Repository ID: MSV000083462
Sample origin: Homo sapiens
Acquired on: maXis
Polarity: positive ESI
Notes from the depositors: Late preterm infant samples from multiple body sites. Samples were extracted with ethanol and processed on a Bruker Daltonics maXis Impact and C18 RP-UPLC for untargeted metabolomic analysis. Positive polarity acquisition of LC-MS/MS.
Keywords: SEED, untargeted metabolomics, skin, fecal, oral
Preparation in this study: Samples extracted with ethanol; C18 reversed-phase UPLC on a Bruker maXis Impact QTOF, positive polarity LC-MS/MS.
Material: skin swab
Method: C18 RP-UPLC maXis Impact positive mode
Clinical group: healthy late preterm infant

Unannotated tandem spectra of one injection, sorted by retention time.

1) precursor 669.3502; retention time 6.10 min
149.0632=2.7 334.1057=4.9 337.1096=3.5
338.1180=2.1 353.0882=11.4 353.2108=2.2
354.0895=2.7 355.0871=2.2 355.2256=12.2
356.2305=2.5 371.2222=6.0 373.2369=100.0
374.2409=21.9 375.2410=3.5 389.2328=2.0
391.2480=28.0 392.2512=6.7 669.3519=17.4

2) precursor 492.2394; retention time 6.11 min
105.0360=32.7 106.0395=2.4 149.0638=57.1
150.0668=5.1 179.0066=3.8 197.0176=7.4
215.0293=10.0 267.0611=5.1 273.0856=2.1
285.0728=8.4 334.1054=100.0 335.1085=11.3
345.0747=3.3 371.0908=13.4 372.0931=2.5
389.1013=9.6 475.1192=28.6 476.1227=7.5

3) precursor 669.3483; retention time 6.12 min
149.0627=4.9 334.1068=3.3 337.1144=4.6
353.0875=23.7 353.2059=3.5 354.0919=4.9
355.2253=11.6 356.2307=2.9 371.2206=17.9
372.2291=2.3 373.2364=100.0 374.2400=21.3
375.2425=3.3 389.2315=3.7 391.2483=33.5
392.2527=5.9 667.3323=4.0 669.3485=16.7

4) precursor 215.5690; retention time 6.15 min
95.0506=12.9 105.0372=100.0 106.0405=8.5
117.0030=8.1 160.9967=20.7 179.0063=62.5
180.0120=8.1 197.0182=93.1 198.0267=8.2
202.0243=6.3

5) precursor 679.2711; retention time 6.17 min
337.1144=49.8 338.1167=10.9 365.1466=100.0
365.2360=2.1 366.1503=20.4 367.1560=2.2
383.1867=2.6 677.4650=2.5

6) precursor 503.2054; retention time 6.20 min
105.0359=11.7 149.0639=100.0 150.0674=9.9
193.0903=4.0 337.1374=3.1 345.2116=2.1
355.2217=3.2 373.2355=5.0 389.2027=2.3
501.2999=5.2 501.3401=7.4

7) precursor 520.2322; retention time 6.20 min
99.0466=3.1 105.0363=10.1 125.0043=2.3
149.0631=100.0 150.0674=11.4 153.0988=2.4
184.0782=19.9 193.0901=5.8 275.1259=2.3
293.1086=2.9 333.1100=3.4 337.1569=3.1
338.1410=3.0 373.2480=3.1 391.2762=2.3
415.2585=2.4 517.3332=8.5 518.3259=3.6

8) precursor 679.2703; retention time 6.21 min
337.1140=40.0 337.2495=5.4 338.1159=9.1
339.2625=3.2 359.2242=2.0 361.2416=6.2
365.1463=100.0 365.2336=3.4 366.1496=20.9
367.2215=3.9 677.3611=2.2 677.4624=4.0

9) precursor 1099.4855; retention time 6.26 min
503.2923=2.5 563.3050=2.3 783.4370=3.3
919.4095=3.2 979.4420=4.1 980.4515=2.3
1039.3904=3.6 1039.4592=16.8 1040.4695=7.2
1041.4724=4.2 1099.4900=100.0

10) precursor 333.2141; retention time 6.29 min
105.0359=27.1 106.0396=2.8 121.0306=2.2
133.1061=2.0 149.0639=100.0 149.1354=2.5
150.0674=11.7 179.0061=2.4 197.0190=4.0
215.0291=5.2 229.0852=2.9 243.0989=2.2
247.0904=3.4 285.0699=2.1 331.1977=2.3

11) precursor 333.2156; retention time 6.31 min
105.0355=28.8 149.0638=100.0 150.0692=13.7
165.0599=2.6 197.0170=5.8 215.0234=2.8
229.0809=3.4 231.0999=2.3 331.1933=2.5
333.2159=6.6

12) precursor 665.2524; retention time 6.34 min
337.1146=67.3 338.1171=14.1 339.1209=2.6
351.1305=100.0 352.1345=23.5 353.1359=3.5
367.1937=3.5 371.2182=4.4 373.2358=3.3
663.3668=2.2

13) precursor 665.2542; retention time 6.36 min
337.1144=73.8 337.2468=3.1 338.1201=17.2
339.1192=2.4 351.1307=100.0 352.1339=25.0
353.1418=2.7 353.2053=2.0 369.2065=2.4
371.2209=7.4 389.2337=2.4 663.4384=2.1

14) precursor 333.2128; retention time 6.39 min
105.0369=35.4 106.0406=6.1 109.1048=2.3
149.0639=100.0 150.0672=11.7 151.0681=2.7
197.0164=2.3 215.0311=5.2 331.1989=3.9
333.2151=5.6

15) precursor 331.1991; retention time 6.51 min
105.0365=33.6 149.0651=100.0 150.0680=10.3
197.0165=4.0 331.2002=4.6

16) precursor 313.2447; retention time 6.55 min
105.0353=37.0 125.0624=3.4 149.0296=2.3
149.0643=100.0 150.0674=6.2 313.2445=13.0

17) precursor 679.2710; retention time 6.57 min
337.1152=100.0 338.1183=19.8 339.1212=2.8
365.1472=64.6 366.1515=13.6

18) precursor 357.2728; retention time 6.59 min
105.0359=74.5 149.0611=5.5 163.0805=100.0
164.0854=8.4 215.0254=3.6 239.0049=3.3
355.2912=6.2 357.2723=87.5

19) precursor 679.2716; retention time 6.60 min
337.1146=100.0 338.1174=22.1 339.1203=2.6
365.1468=61.4 366.1507=15.2 367.1527=2.4

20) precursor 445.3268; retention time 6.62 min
443.3097=13.0 445.3268=100.0

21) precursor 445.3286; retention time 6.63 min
105.0386=4.5 106.0399=4.4 233.0825=3.7
387.1721=3.9 443.3077=12.6 443.3520=8.1
445.3271=100.0

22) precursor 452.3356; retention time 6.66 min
89.0626=14.9 105.0364=22.0 106.0418=14.9
145.1278=25.5 149.0660=11.2 155.0753=100.0
157.0905=14.6 163.1396=56.3 173.0884=11.6
217.1130=29.1 295.0816=20.3 317.2061=19.9
405.1743=15.1 449.2662=25.3 450.2720=20.3

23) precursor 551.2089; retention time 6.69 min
105.0364=10.0 149.0644=100.0 150.0675=11.2
193.0922=6.4

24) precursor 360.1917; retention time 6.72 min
105.0363=80.4 106.0394=4.2 163.0808=100.0
164.0841=8.4 179.0066=3.9 197.0184=6.3
215.0293=11.8

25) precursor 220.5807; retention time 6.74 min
77.0403=11.3 95.0518=11.7 105.0366=81.3
106.0403=9.0 117.0037=6.1 150.9873=28.4
151.9891=3.6 160.9973=20.0 169.0007=14.3
179.0087=42.3 197.0188=76.6 198.0228=7.4
199.0229=4.3 202.0236=3.8 212.9911=4.5
215.0298=100.0 216.0374=4.2

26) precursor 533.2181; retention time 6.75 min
105.0362=87.9 106.0398=6.6 163.0807=97.8
164.0838=10.1 197.0207=9.1 215.0306=13.7
301.1191=32.9 359.0913=5.1 362.1396=95.5
363.1426=11.2 381.1145=17.0 399.1248=57.0
400.1291=16.5 503.1547=100.0 504.1577=32.1
505.1610=5.5 521.1639=35.4 522.1672=12.1

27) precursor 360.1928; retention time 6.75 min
95.0516=2.1 105.0365=93.9 106.0395=7.0
163.0807=100.0 164.0845=9.9 179.0072=5.1
197.0189=8.8 215.0302=14.1

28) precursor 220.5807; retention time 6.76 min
77.0414=6.2 95.0530=13.1 105.0369=100.0
106.0388=8.5 150.9894=15.8 160.9969=19.4
169.0001=12.3 179.0072=44.1 197.0192=63.5
198.0196=6.4 203.1502=4.8 215.0306=96.3
216.0383=9.2

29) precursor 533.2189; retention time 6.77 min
105.0365=66.1 149.0654=7.5 163.0810=100.0
164.0839=11.3 197.0201=5.8 215.0298=13.4
301.1196=35.4 319.0608=6.9 362.1405=92.0
363.1451=9.3 381.1148=16.8 399.1255=53.4
400.1278=11.0 503.1555=87.0 504.1587=31.1
505.1608=6.2 521.1663=27.7 522.1658=9.0

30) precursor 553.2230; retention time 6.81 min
105.0369=4.3 106.0521=7.1 149.0644=25.6
150.0681=3.1 163.0829=5.4 207.1418=1.9
293.2233=3.1 333.1063=25.9 334.1107=5.5
388.3174=2.4 431.1806=12.9 432.1883=3.9
550.3288=3.5 551.2491=2.0 553.2216=100.0

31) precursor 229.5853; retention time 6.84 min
95.0510=6.6 105.0368=51.9 160.9963=8.4
179.0056=21.0 197.0180=56.4 215.0298=100.0
216.0356=5.6 217.0379=4.2

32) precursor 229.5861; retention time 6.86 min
56.9703=6.5 77.0405=5.7 105.0376=50.3
106.0388=7.8 160.9964=5.3 179.0078=20.3
197.0196=56.5 215.0294=100.0

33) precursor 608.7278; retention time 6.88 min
89.0621=19.7 102.0704=7.0 121.0680=12.7
133.0903=33.7 144.0813=18.2 166.0956=14.9
177.1180=21.9 221.1477=9.2 247.2139=16.4
267.1677=6.7 291.2428=14.0 363.1900=7.7
407.2130=14.4 408.2220=7.8 451.2467=19.9
495.2762=10.3 605.4431=100.0 606.4445=57.9

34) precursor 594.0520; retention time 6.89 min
89.0619=62.5 121.0690=62.5 124.0867=26.1
133.0892=100.0 144.0812=43.5 147.0849=22.0
149.0993=22.6 166.0957=44.8 177.1183=79.3
188.1101=29.8 247.2115=81.2 291.2420=24.5
363.1885=26.3 407.2194=55.0 451.2457=84.3
495.2699=40.7 539.2952=23.4 591.4257=25.7

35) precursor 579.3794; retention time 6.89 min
89.0622=54.1 102.0702=22.5 121.0682=37.6
124.0831=26.8 133.0895=100.0 144.0825=32.2
147.0848=24.8 166.0959=23.5 177.1182=45.8
247.2144=35.4 291.2390=27.6 363.1946=17.0
365.1501=21.2 407.2219=41.1 451.2446=47.1
452.2485=16.5 495.2732=22.7 577.3537=16.9

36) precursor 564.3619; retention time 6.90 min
89.0618=13.5 121.0687=8.6 133.0905=18.2
144.0810=8.2 147.0852=6.1 166.0967=5.7
177.1181=11.8 247.2145=9.5 307.2725=7.7
407.2179=9.2 419.4042=6.3 451.2440=12.2
495.2726=7.0 543.4930=9.5 561.4156=100.0
561.5063=71.8 562.4175=38.2 562.5098=30.8

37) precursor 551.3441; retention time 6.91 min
89.0615=9.2 121.0686=12.5 124.0843=4.0
133.0896=18.5 144.0805=4.5 166.0964=3.6
177.1171=8.8 247.2138=8.7 251.0859=3.5
277.1044=3.7 291.2407=3.5 407.2179=10.5
451.2435=10.4 495.2733=9.1 539.3055=3.8
549.3335=64.6 549.6676=52.6 551.3393=100.0

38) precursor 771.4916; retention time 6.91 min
89.0622=5.1 121.0680=2.0 133.0899=9.8
144.0813=3.6 165.0964=1.8 166.0961=4.1
177.1179=5.5 188.1098=1.9 221.1466=1.8
247.2127=4.7 291.2418=4.5 407.2169=2.9
451.2441=2.4 495.2697=1.6 768.4744=5.1
768.9858=6.4 769.4959=4.1 771.4854=100.0

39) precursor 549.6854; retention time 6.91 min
89.0621=39.7 102.0699=27.7 121.0681=49.1
133.0907=100.0 144.0818=33.2 147.0865=25.3
165.0969=33.6 177.1181=60.7 188.1091=26.7
247.2121=73.1 248.2169=19.5 251.0891=21.1
291.2364=24.8 407.2171=58.8 451.2430=53.1
495.2745=52.0 546.3918=28.4 547.3835=42.4

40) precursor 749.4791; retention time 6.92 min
89.0617=3.9 102.0698=1.6 121.0672=1.5
124.0854=1.5 133.0898=8.1 144.0811=3.2
166.0963=2.4 177.1183=4.5 247.2141=5.4
248.2168=1.6 291.2420=4.2 407.2177=2.6
451.2445=2.6 495.2722=1.5 746.4628=5.5
746.9692=4.6 747.4789=3.0 749.4721=100.0

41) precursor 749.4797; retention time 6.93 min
89.0626=3.1 121.0686=1.6 124.0848=1.4
133.0902=6.9 144.0821=3.2 166.0961=2.6
177.1184=4.0 188.1116=1.9 221.1461=1.4
247.2147=6.1 291.2430=3.8 407.2180=2.3
451.2487=2.3 495.2738=1.7 746.4648=5.5
746.9719=4.5 747.4829=2.8 749.4742=100.0

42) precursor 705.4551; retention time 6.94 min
89.0623=2.4 133.0904=4.6 163.0815=2.2
177.1190=2.5 247.2150=4.0 291.2432=2.7
365.1494=100.0 366.1526=19.1 702.4391=3.6
702.9451=3.4 705.4470=69.4

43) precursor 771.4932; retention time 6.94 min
89.0623=2.7 121.0694=1.5 133.0909=6.9
144.0829=3.8 146.0985=1.6 147.0840=1.6
165.0974=1.6 166.0959=3.4 177.1182=4.6
247.2144=5.3 291.2415=3.9 407.2168=2.4
451.2475=2.8 495.2756=2.0 768.4800=5.6
768.9847=4.7 769.5026=3.1 771.4885=100.0

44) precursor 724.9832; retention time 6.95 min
89.0621=34.7 121.0688=22.7 124.0855=18.1
133.0905=100.0 144.0831=35.7 165.0963=15.7
166.0963=27.3 177.1197=45.4 188.1108=18.2
221.1484=18.3 247.2153=59.8 291.2427=51.5
365.1496=18.3 407.2193=25.8 423.2146=15.0
451.2456=24.8 495.2740=20.5 721.4967=14.7

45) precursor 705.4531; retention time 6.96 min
89.0633=2.8 121.0688=1.7 133.0911=5.7
144.0827=2.7 147.0870=1.4 166.0967=1.7
177.1202=3.2 247.2151=4.5 291.2447=3.8
365.1512=16.5 366.1551=3.1 407.2193=1.9
451.2482=2.6 495.2760=1.7 702.4407=4.6
702.9436=4.3 703.4459=2.9 705.4501=100.0

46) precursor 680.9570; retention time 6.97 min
89.0627=17.6 121.0697=12.0 124.0857=8.4
133.0910=32.1 144.0830=16.1 147.0856=8.2
165.0976=9.5 166.0971=10.1 177.1194=19.2
188.1102=9.0 247.2162=31.2 291.2435=18.9
337.1181=39.2 365.1510=100.0 366.1559=19.3
407.2230=8.9 451.2467=8.6 677.4692=10.1

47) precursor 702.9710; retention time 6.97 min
89.0641=38.5 102.0700=14.3 121.0693=32.2
124.0838=15.8 133.0907=100.0 144.0822=44.0
147.0870=16.7 165.0982=22.3 166.0964=41.7
177.1192=42.7 188.1101=17.9 247.2152=75.2
291.2453=49.7 337.2186=25.8 365.1516=80.2
407.2189=25.3 451.2500=29.3 495.2760=22.9

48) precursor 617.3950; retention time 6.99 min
89.0619=2.2 121.0688=2.4 133.0915=5.5
144.0819=1.3 147.0853=1.2 177.1188=2.6
247.2160=3.7 291.2447=1.8 407.2189=1.5
451.2482=1.6 478.0090=1.3 540.0277=4.3
558.0357=1.7 614.3839=8.7 614.8863=5.7
615.3880=3.2 615.8901=1.2 617.3926=100.0

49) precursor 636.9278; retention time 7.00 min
89.0624=55.2 102.0716=23.1 121.0692=31.7
133.0908=100.0 144.0808=35.5 147.0877=26.4
166.0978=44.0 177.1190=69.0 247.2159=81.2
291.2434=45.2 337.1169=91.3 337.2198=34.3
338.1214=33.5 407.2209=34.9 451.2484=34.6
495.2735=34.2 633.4444=84.7 634.4485=38.3

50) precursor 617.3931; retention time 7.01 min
121.0684=2.2 133.0903=4.4 147.0854=1.4
166.0959=1.5 177.1202=2.3 247.2157=3.0
291.2423=1.5 319.2369=23.9 320.2395=3.7
407.2209=1.6 478.0088=2.6 495.2746=1.5
540.0269=6.4 558.0332=2.1 614.3837=7.4
614.8854=5.5 615.3836=3.0 617.3910=100.0

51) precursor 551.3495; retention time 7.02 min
89.0622=2.9 121.0687=3.4 133.0900=5.0
144.0821=2.7 166.0969=1.6 177.1178=2.9
247.2149=3.0 291.2439=1.3 407.2198=2.8
451.2531=2.0 452.2575=1.2 495.2783=1.5
548.3414=10.1 548.8444=7.5 549.3397=6.0
549.6722=1.9 549.8449=1.2 551.3499=100.0

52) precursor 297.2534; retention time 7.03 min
67.0559=4.7 81.0723=22.6 93.0720=12.9
95.0886=28.3 107.0885=10.1 109.1053=19.7
119.0900=6.3 127.1177=6.2 133.1071=4.7
135.1218=12.7 137.1380=7.3 149.1380=8.2
153.1315=9.3 155.1481=26.3 169.1292=100.0
170.1308=10.6 179.1482=5.1 279.2402=6.5

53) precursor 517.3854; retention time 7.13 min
89.0621=1.4 121.0661=1.1 133.0897=3.1
144.0827=0.6 247.2133=0.6 251.0864=0.6
275.1227=0.7 277.1035=0.6 353.2121=0.6
451.2524=0.5 515.3403=2.7 517.3862=100.0

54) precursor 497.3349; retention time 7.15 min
85.1047=1.4 89.0334=1.1 89.0608=4.2
121.0642=1.1 133.0891=6.6 144.0809=2.1
177.1174=1.9 241.2231=5.8 251.0911=1.8
274.1854=1.1 277.1044=1.2 287.1584=1.2
375.2112=1.2 494.3216=8.8 494.8281=8.0
495.3282=7.1 495.8316=2.6 497.3344=100.0

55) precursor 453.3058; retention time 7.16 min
89.0616=6.4 102.0668=2.0 133.0939=4.4
173.1043=2.1 177.1182=4.2 233.0851=2.1
241.2225=4.7 242.2320=2.5 251.0873=2.8
295.1217=2.6 321.1289=2.3 371.2299=2.5
428.2807=2.9 450.2983=31.2 450.7993=23.7
451.3027=9.2 451.8000=3.6 453.3062=100.0

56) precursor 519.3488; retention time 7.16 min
133.0900=3.1 177.1156=2.3 516.3384=9.0
516.8395=6.5 517.3867=98.3 519.3484=100.0

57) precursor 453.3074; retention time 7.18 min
89.0617=3.3 124.0858=1.7 133.0895=5.5
177.1187=1.6 207.0555=2.6 233.0759=1.9
241.2250=2.6 251.0857=2.9 277.1004=2.7
321.1347=1.6 353.2133=1.4 371.2204=3.3
428.2823=2.2 450.2988=34.2 450.7996=20.4
451.3081=7.5 451.8034=1.9 453.3079=100.0

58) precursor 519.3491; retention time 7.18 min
89.0617=1.4 133.0897=4.3 144.0812=2.0
177.1171=2.1 516.3386=11.1 516.8402=9.1
517.3873=65.5 519.3483=100.0

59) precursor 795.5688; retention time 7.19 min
133.0894=0.6 793.5515=2.8 795.5696=100.0

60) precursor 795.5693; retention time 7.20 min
133.0876=0.7 793.5548=1.8 795.5694=100.0

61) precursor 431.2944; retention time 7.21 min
89.0619=4.5 102.0683=2.1 133.0894=5.2
163.0334=2.1 177.1215=2.3 207.0617=3.1
233.0792=3.5 251.0864=4.1 277.1049=3.1
355.2054=2.0 406.2638=2.6 406.7690=4.8
428.2866=26.3 428.7875=27.0 429.3324=100.0
431.2948=34.2

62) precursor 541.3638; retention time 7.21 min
71.0877=0.8 85.1036=1.2 89.0625=2.6
133.0897=4.2 144.0828=0.8 166.0964=1.8
177.1161=2.1 188.1102=0.9 221.1506=0.9
241.2269=2.9 277.1046=0.9 333.2017=0.8
516.3457=0.9 516.8375=1.2 538.3561=7.8
538.8543=8.7 539.3580=3.1 541.3624=100.0

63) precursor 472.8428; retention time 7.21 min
89.0605=53.0 102.0688=33.1 133.0891=100.0
144.0811=15.5 155.0395=13.4 163.1178=14.6
177.1205=37.1 207.0656=18.1 221.0537=21.6
239.0664=15.7 251.0901=41.3 289.1706=15.3
295.1285=13.6 375.2108=19.9 427.3305=18.1
450.2921=26.1 450.8009=16.6 471.3101=52.5

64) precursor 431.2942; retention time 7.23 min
89.0616=5.0 133.0891=4.0 207.0595=5.5
251.0873=4.9 277.1067=2.9 406.2684=2.9
428.2848=36.0 428.7859=30.5 429.3321=100.0
431.2936=31.3

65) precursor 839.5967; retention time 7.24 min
133.0902=0.9 836.6411=0.6 837.5783=1.0
839.5974=100.0

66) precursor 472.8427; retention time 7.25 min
89.0621=76.5 102.0723=28.4 124.0834=27.5
133.0909=100.0 144.0806=36.4 154.0906=36.2
166.0938=22.2 177.1191=50.1 207.0603=25.7
251.0903=35.7 303.1219=21.1 318.2198=35.0
333.2010=20.8 375.2449=21.5 450.2981=46.6
470.3346=20.8 471.3123=54.6 471.3404=71.6

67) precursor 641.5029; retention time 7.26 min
85.1018=7.6 89.0620=43.7 113.1358=6.3
133.0898=100.0 134.0943=9.6 177.1175=45.4
178.1234=6.0 221.1452=7.7 265.1695=5.4
271.2716=5.1 315.2982=8.3 337.1194=4.9
384.2567=5.7 406.2675=5.9 459.2900=8.1
638.4380=6.0 639.4233=36.1 641.5119=5.5

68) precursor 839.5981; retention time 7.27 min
133.0903=0.8 837.5794=1.6 839.5970=100.0

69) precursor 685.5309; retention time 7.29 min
85.1040=11.0 89.0620=37.4 99.1191=5.6
111.1210=5.1 113.1348=9.4 117.0935=5.9
133.0898=100.0 134.0939=10.3 177.1182=64.1
183.2171=7.8 221.1457=11.9 265.1756=5.2
315.2961=6.7 503.3188=6.0 619.4609=4.7
651.3969=6.7 682.4705=6.6 683.4543=13.4

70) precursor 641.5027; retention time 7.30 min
85.1041=4.2 87.0469=7.3 89.0618=46.8
99.1208=5.9 111.1201=6.2 113.1334=5.5
133.0899=100.0 134.0938=6.4 177.1170=36.9
178.1195=5.1 221.1471=8.7 227.2440=4.4
340.2325=4.4 415.2682=4.0 459.2948=7.0
472.3117=6.0 638.4354=5.3 639.4301=13.0

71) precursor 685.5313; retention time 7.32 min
85.1035=9.4 89.0619=37.0 99.1193=4.6
113.1366=6.5 117.0945=8.2 127.1530=8.1
133.0894=100.0 134.0934=10.5 177.1178=41.8
178.1220=6.1 183.2160=11.9 221.1474=9.0
355.2968=6.3 384.2542=7.0 450.7998=5.0
503.3253=7.8 682.4589=7.0 683.4590=11.6

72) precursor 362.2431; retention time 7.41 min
161.0699=4.8 163.0322=4.1 163.0811=4.7
181.0440=7.4 189.0543=3.1 205.0952=3.2
207.0610=12.4 225.0728=3.6 233.0783=11.8
251.0890=19.5 271.1392=4.8 277.1047=18.3
318.2189=4.8 321.1378=6.1 340.2278=15.2
340.7332=5.8 345.2357=4.2 362.2441=100.0

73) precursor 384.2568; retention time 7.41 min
89.0628=3.3 161.0696=3.8 163.0322=3.8
183.0837=4.8 189.0473=3.1 207.0613=9.8
225.0730=3.1 227.1095=3.8 233.0777=9.4
251.0873=18.2 277.1059=12.5 293.1531=3.1
318.2154=3.6 321.1335=5.1 362.2444=11.0
362.7458=4.8 365.1579=2.7 384.2555=100.0

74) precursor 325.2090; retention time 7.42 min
149.0527=2.6 167.0667=2.4 181.0034=2.1
207.0261=3.5 215.0306=2.6 251.0503=3.0
269.1444=10.2 270.1443=2.7 325.2095=100.0
